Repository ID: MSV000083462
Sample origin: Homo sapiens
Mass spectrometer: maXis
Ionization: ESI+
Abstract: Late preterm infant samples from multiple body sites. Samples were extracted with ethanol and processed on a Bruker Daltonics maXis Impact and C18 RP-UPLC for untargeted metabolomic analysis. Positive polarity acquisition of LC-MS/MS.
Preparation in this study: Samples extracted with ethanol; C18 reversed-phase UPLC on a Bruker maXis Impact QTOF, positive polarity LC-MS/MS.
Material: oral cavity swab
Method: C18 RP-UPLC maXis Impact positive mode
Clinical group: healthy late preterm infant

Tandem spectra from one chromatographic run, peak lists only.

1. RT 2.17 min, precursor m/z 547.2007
major [above 20% of base peak]:
337.107 338.111
minor [below 20%]:
233.079 339.111

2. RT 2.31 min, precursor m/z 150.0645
major [above 20% of base peak]:
77.040 95.050 105.036
minor [below 20%]:
80.994 96.055 106.040 108.020

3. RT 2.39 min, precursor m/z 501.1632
major [above 20% of base peak]:
501.162
minor [below 20%]:
84.048 86.097 91.041 129.105 143.119 149.060 185.082 201.125 221.131 233.077 251.141 258.151 285.063 292.169 317.089 338.109 364.158 365.161 376.208 376.712 394.168

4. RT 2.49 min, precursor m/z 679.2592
major [above 20% of base peak]:
337.108 365.141
minor [below 20%]:
338.112 366.144 367.149

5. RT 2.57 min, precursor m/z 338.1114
major [above 20% of base peak]:
86.098 105.034 143.119 180.080 338.111
minor [below 20%]:
84.082 110.072 163.076 197.013 201.129 208.076 215.028 219.054 267.058

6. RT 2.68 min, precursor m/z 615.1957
major [above 20% of base peak]:
337.108 338.112
minor [below 20%]:
301.077 339.114

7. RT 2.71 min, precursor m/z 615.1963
major [above 20% of base peak]:
337.107 338.113
minor [below 20%]:
301.075 302.077 303.076 339.118

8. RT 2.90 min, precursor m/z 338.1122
major [above 20% of base peak]:
72.084 120.083 143.119 181.051 215.026 237.027 338.112
minor [below 20%]:
105.036 110.073 197.012 212.127 253.040

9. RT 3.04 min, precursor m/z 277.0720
major [above 20% of base peak]:
86.098 120.083
minor [below 20%]:
69.073 87.100 103.057 105.033 108.047 121.085 124.085 131.051 149.067 156.013 166.089 201.055 215.024 215.062 231.056 277.075

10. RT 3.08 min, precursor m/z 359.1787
major [above 20% of base peak]:
105.036 163.077 199.068 217.077 235.089
minor [below 20%]:
95.050 106.039 146.061 149.064 164.080 181.057 197.048 199.041 215.038 215.064 218.079 233.072 236.093 253.103 258.105

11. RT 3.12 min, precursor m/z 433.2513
major [above 20% of base peak]:
141.104 143.119 169.100
minor [below 20%]:
70.068 72.083 120.082 142.108 144.124 166.088 170.103 171.115 227.129 233.080 247.112 249.116 265.159 268.171 433.252

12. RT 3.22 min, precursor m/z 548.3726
major [above 20% of base peak]:
133.089 337.109
minor [below 20%]:
89.061 165.094 177.115 181.052 207.103 221.140 233.081 265.155 271.134 291.130 307.159 321.140 323.146 324.149 338.112 339.114 365.143 503.309 504.320 548.370

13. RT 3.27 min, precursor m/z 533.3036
major [above 20% of base peak]:
86.098 136.078 147.115 185.168 213.163 310.181
minor [below 20%]:
72.083 129.105 130.087 181.052 186.172 189.089 214.162 217.085 229.121 251.106 293.143 311.184 337.108 352.155 425.211 526.258

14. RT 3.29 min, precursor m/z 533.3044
major [above 20% of base peak]:
86.098 136.078 147.115 185.168 213.163 310.180
minor [below 20%]:
72.083 129.104 130.088 186.171 199.074 201.126 214.166 217.085 229.121 251.106 311.183 314.102 332.113 425.210 445.201 526.259

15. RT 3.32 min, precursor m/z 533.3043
major [above 20% of base peak]:
86.098 147.115 185.167 213.163 310.181
minor [below 20%]:
72.083 129.104 130.088 136.077 186.171 199.073 214.165 217.085 229.121 251.107 311.184 314.103 328.191 332.114 425.207 445.196 526.258

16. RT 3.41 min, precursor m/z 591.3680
major [above 20% of base peak]:
89.062 133.088 177.114 267.159 275.094 337.112
minor [below 20%]:
86.099 90.064 134.091 181.051 219.128 221.142 262.076 279.164 281.141 301.136 343.151 346.123 347.152 349.168 351.180 365.142

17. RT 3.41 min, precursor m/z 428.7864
major [above 20% of base peak]:
159.067 216.126
minor [below 20%]:
81.073 86.099 99.046 102.093 115.040 123.119 160.073 176.095 215.142 217.130 242.143 243.141 258.147

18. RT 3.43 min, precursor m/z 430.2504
major [above 20% of base peak]:
159.068 216.126
minor [below 20%]:
81.071 84.083 99.047 102.093 115.041 123.119 160.072 176.095 217.129 242.143 430.252

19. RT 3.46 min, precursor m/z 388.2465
major [above 20% of base peak]:
120.083 129.105 141.104 166.089 169.100 230.152 343.239
minor [below 20%]:
70.067 72.084 84.084 103.056 121.087 211.147 212.143 224.181 254.153 256.167 268.171 270.184 282.188 325.190 325.223

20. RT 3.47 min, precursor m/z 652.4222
major [above 20% of base peak]:
133.088 337.110
minor [below 20%]:
89.062 134.090 175.099 177.115 221.142 307.156 338.113 339.112 635.396 636.402 652.424

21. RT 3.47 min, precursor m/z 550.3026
major [above 20% of base peak]:
233.082 267.160 307.157 337.109 338.114
minor [below 20%]:
86.100 120.082 127.037 149.063 166.088 167.072 169.101 261.045 265.157 268.171 285.130 294.148 308.160 321.133 339.115 365.142 433.251

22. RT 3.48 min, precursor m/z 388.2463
major [above 20% of base peak]:
120.083 129.104 141.105 166.089 169.099 230.153 343.240
minor [below 20%]:
70.067 72.084 84.083 103.056 121.086 155.121 211.146 212.143 224.180 268.170 270.185 282.184 308.200 325.194 325.230

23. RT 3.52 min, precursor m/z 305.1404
major [above 20% of base peak]:
166.062 227.062 245.073 263.084 305.140
minor [below 20%]:
93.074 111.081 119.088 125.099 128.108 137.060 149.097 171.033 171.096 189.049 207.140 229.088 246.076 264.087 265.089 289.143 303.051

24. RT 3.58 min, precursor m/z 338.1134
major [above 20% of base peak]:
105.036 137.060 137.098 144.083 155.075 215.024 227.063 245.069 267.164 336.192 338.112

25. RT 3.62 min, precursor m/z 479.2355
major [above 20% of base peak]:
107.051 133.067 187.114
minor [below 20%]:
108.054 121.067 131.052 134.070 145.067 147.083 149.062 157.067 161.099 173.062 188.117 203.073 269.107 281.157 282.158

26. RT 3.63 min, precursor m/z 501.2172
major [above 20% of base peak]:
501.218
minor [below 20%]:
107.051 108.055 133.066 177.009 185.050 225.043 259.097 261.113 265.144 268.101 269.104 291.097 291.123 309.100 337.111 355.128 417.190 498.214 498.712 499.214 499.266

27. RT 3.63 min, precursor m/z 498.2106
major [above 20% of base peak]:
107.051 187.115 268.100
minor [below 20%]:
108.054 121.068 133.064 147.083 158.997 175.110 177.010 181.050 185.049 187.076 233.083 261.113 263.085 281.157 291.093 309.106 343.165 355.129 495.264

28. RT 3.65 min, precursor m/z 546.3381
major [above 20% of base peak]:
141.104 169.100 211.147 265.159 268.170 282.186 433.252 546.337
minor [below 20%]:
70.068 86.099 143.120 166.089 170.103 171.115 183.152 240.175 269.173 283.189 337.110 353.260 381.256 434.254

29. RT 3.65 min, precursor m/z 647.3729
major [above 20% of base peak]:
86.099 173.131 201.127 203.069 316.155 337.110 385.178 403.189 498.264
minor [below 20%]:
175.074 183.115 245.190 288.160 298.144 317.158 332.224 367.167 386.180 404.192 470.268 488.280 516.275

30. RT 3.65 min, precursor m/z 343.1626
major [above 20% of base peak]:
105.035 163.078
minor [below 20%]:
86.099 106.039 107.048 141.059 149.060 164.081 169.054 170.059 181.052 187.044 205.053 213.093 244.102 245.081 247.027 267.160 275.096 314.182 341.164 341.201

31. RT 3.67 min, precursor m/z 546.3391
major [above 20% of base peak]:
141.105 169.100 211.148 265.159 268.170 282.186 337.111 433.253 546.340
minor [below 20%]:
70.068 86.099 143.121 166.089 170.103 171.115 183.152 240.174 269.174 283.189 353.262 381.256 434.256

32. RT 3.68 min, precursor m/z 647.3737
major [above 20% of base peak]:
86.099 173.131 201.127 203.070 316.156 337.110 385.179 386.182 403.191 498.266
minor [below 20%]:
157.063 175.074 183.115 245.190 288.160 298.144 332.224 335.189 404.194 470.271 488.281 516.276

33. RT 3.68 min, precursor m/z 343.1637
major [above 20% of base peak]:
105.036 163.078
minor [below 20%]:
95.050 106.039 137.062 149.062 149.100 163.032 164.081 181.050 197.013 212.985 215.027 230.071 238.060 239.004 267.061 283.031 284.033 285.071 341.164 341.199

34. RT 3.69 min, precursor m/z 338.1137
major [above 20% of base peak]:
105.036 106.039 149.062 163.030 179.005 197.016 215.026 230.074 267.058 285.069 286.073
minor [below 20%]:
145.020 160.994 180.008 181.041 198.019 207.058 216.030 225.068 231.077 232.071 268.063

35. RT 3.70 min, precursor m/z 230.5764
major [above 20% of base peak]:
105.036 149.063 179.005 197.016 215.027
minor [below 20%]:
77.041 95.051 100.994 106.040 117.003 119.004 145.020 150.066 160.995 163.031 180.009 181.042 198.020 216.030

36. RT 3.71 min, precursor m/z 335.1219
major [above 20% of base peak]:
105.036 179.005 197.016 215.027 230.075 267.059 285.070
minor [below 20%]:
95.052 106.039 145.020 149.063 160.995 163.031 181.042 198.019 207.058 216.030 225.069 231.077 249.048 268.063 286.074

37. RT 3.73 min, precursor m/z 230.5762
major [above 20% of base peak]:
105.036 149.063 179.005 197.016 215.027
minor [below 20%]:
77.041 95.052 100.993 106.040 117.003 119.004 145.020 150.066 160.994 163.031 180.008 181.043 198.019 216.030

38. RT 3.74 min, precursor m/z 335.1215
major [above 20% of base peak]:
105.036 149.063 163.031 179.005 197.016 215.027 230.074 267.059 285.070
minor [below 20%]:
106.039 145.020 160.994 181.042 198.019 207.058 216.031 225.069 231.077 233.037 249.048 268.063 286.073

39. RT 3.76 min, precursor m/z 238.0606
major [above 20% of base peak]:
105.036 149.063 150.988 168.998
minor [below 20%]:
77.044 95.052 106.038 128.966 133.104 151.993 153.994 163.078 177.005 182.979 194.979 195.013 212.987 215.028 220.993 230.996

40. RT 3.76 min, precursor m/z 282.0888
major [above 20% of base peak]:
105.036 149.063 179.006 197.016 215.026
minor [below 20%]:
95.049 105.072 106.041 107.051 135.080 145.022 145.104 149.027 150.988 160.997 163.029 168.088 181.042 216.031 233.038 265.148 267.061

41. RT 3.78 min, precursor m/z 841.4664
major [above 20% of base peak]:
86.099 102.057 129.105 201.127 215.143 229.122 243.139 245.191 358.168 399.158 471.255 598.308 598.810 654.853 719.374 719.876 720.380 775.919 776.422 797.458 841.467
minor [below 20%]:
359.171

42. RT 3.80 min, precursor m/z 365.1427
major [above 20% of base peak]:
105.036 149.065 215.028 251.132 267.058 285.068 349.203 363.184 365.145
minor [below 20%]:
123.082 145.021 163.029 165.094 179.006 181.054 197.013 229.090 230.075 231.102 247.092 319.089 347.193

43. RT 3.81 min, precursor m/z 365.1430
major [above 20% of base peak]:
105.036 149.064 197.016 215.027 251.128 349.206 365.144
minor [below 20%]:
99.083 107.050 151.079 179.005 180.007 183.100 203.107 233.086 233.119 265.151 267.061 285.070 293.136 309.170 363.184

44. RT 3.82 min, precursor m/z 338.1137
major [above 20% of base peak]:
105.036 106.040 149.063 179.005 197.016 215.027 230.076 267.059 285.069 338.115
minor [below 20%]:
95.050 109.069 145.019 160.993 163.031 181.044 207.057 216.031 233.042 268.062 286.073 336.197

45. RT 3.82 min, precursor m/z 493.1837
major [above 20% of base peak]:
215.027 263.085 267.059 285.069 301.102 303.035 319.112
minor [below 20%]:
105.035 179.005 197.016 233.083 245.074 249.046 267.123 281.105 281.139 281.176 283.091 283.157 286.074 302.102 303.084

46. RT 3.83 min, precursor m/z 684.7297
major [above 20% of base peak]:
72.084 86.099 102.058 129.104 201.126 215.141 229.122 242.190 257.164 258.149 259.096 275.175 358.167 388.264 399.157 501.348 614.436
minor [below 20%]:
147.115 199.111 231.102 243.137 356.224

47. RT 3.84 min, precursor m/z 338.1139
major [above 20% of base peak]:
105.036 179.005 197.016 215.026 267.058 285.070
minor [below 20%]:
106.039 135.082 139.113 149.061 160.994 180.008 181.047 207.059 216.032 221.082 230.072 233.036 295.052 313.064 336.191 338.111

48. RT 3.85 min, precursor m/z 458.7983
major [above 20% of base peak]:
233.082 249.151
minor [below 20%]:
86.100 105.035 123.083 133.089 145.020 149.061 175.096 179.007 181.054 197.016 212.152 215.024 234.085 247.063 251.129 251.163 267.059 271.090 285.067 385.224

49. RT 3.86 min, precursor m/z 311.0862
major [above 20% of base peak]:
92.052 108.047 156.014 156.080
minor [below 20%]:
93.056 109.050 110.062 125.060 127.052 141.056 154.064 155.071 157.017 157.082 173.061 218.026 230.083 245.107 311.086

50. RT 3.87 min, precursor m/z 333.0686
major [above 20% of base peak]:
105.035 149.062
minor [below 20%]:
106.041 150.066 160.993 179.004 181.044 197.017 207.057 215.026 230.075 267.059 285.071 331.215 333.069

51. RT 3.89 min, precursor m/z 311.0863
major [above 20% of base peak]:
92.052 108.047 156.014 156.079
minor [below 20%]:
93.056 109.049 110.062 125.061 127.053 141.056 149.062 154.063 155.071 157.017 157.082 173.061 218.026 230.084 245.107 311.086

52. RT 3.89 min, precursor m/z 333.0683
major [above 20% of base peak]:
105.036 149.062
minor [below 20%]:
106.039 150.065 179.005 181.053 197.014 215.026 230.073 249.046 267.058 285.068 331.214 333.071

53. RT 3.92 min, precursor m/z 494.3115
major [above 20% of base peak]:
89.061 179.005 197.017 215.027 233.080 267.058 285.029 285.070 303.036
minor [below 20%]:
105.036 124.084 133.088 149.062 160.993 216.029 249.050 268.062 281.146 283.157 304.039 305.037 491.273

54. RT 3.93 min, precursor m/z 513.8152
major [above 20% of base peak]:
86.099 89.062 102.068 120.084 124.084 133.089 149.061 161.069 166.094 177.116 233.081 267.062 283.030 285.070 303.124 305.140 306.147 307.155
minor [below 20%]:
144.080 173.133 307.118 511.294

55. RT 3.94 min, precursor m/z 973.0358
major [above 20% of base peak]:
86.099 136.078 235.148 243.138 245.190 263.144 362.214 491.259 620.305 729.377 733.391 850.444 850.944 851.445 906.988 907.487 973.038
minor [below 20%]:
215.143 264.146 358.167 399.160 729.880

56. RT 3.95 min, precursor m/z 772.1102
major [above 20% of base peak]:
129.105 136.078 235.149 263.144 358.168
minor [below 20%]:
72.084 86.099 137.081 201.126 229.122 236.151 242.189 257.165 258.149 259.097 264.147 275.176 362.215 388.263 501.349 614.431 627.862

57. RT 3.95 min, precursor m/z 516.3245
major [above 20% of base peak]:
89.063 133.088 233.083 305.140
minor [below 20%]:
73.033 87.048 102.069 136.079 149.065 155.100 177.116 181.053 197.015 267.060 277.104 285.068 291.087 303.123 306.147 307.125 307.154 307.195

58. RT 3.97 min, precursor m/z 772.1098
major [above 20% of base peak]:
129.104 136.078 235.148 263.143 358.169
minor [below 20%]:
72.083 86.099 137.083 201.127 229.120 236.150 242.190 257.165 258.148 259.096 264.146 275.176 362.213 388.263 399.157 501.350 627.863

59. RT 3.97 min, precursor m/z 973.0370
major [above 20% of base peak]:
86.099 136.078 235.148 243.139 245.189 263.143 362.215 620.306 729.376 733.390 850.444 850.945 906.986 973.037
minor [below 20%]:
215.144 264.146 358.169 491.260 641.289 729.879 851.448 907.485

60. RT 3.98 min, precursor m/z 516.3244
major [above 20% of base peak]:
233.086 305.142
minor [below 20%]:
80.057 89.061 102.070 133.089 136.079 155.107 177.114 197.016 215.030 275.091 277.098 303.122 306.147 307.157 309.177

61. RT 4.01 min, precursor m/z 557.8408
major [above 20% of base peak]:
89.062 102.069 124.082 133.088 144.080 149.062 177.116 221.145 233.081 259.089 277.102 337.111 347.153 349.169 349.204 555.204
minor [below 20%]:
159.096 241.075 267.062 347.188 371.092 389.097

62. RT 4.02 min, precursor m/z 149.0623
major [above 20% of base peak]:
77.041 95.052 105.038
minor [below 20%]:
106.039 149.062

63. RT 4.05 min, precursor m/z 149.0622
major [above 20% of base peak]:
77.041 95.051 105.037
minor [below 20%]:
96.055 106.040 149.062
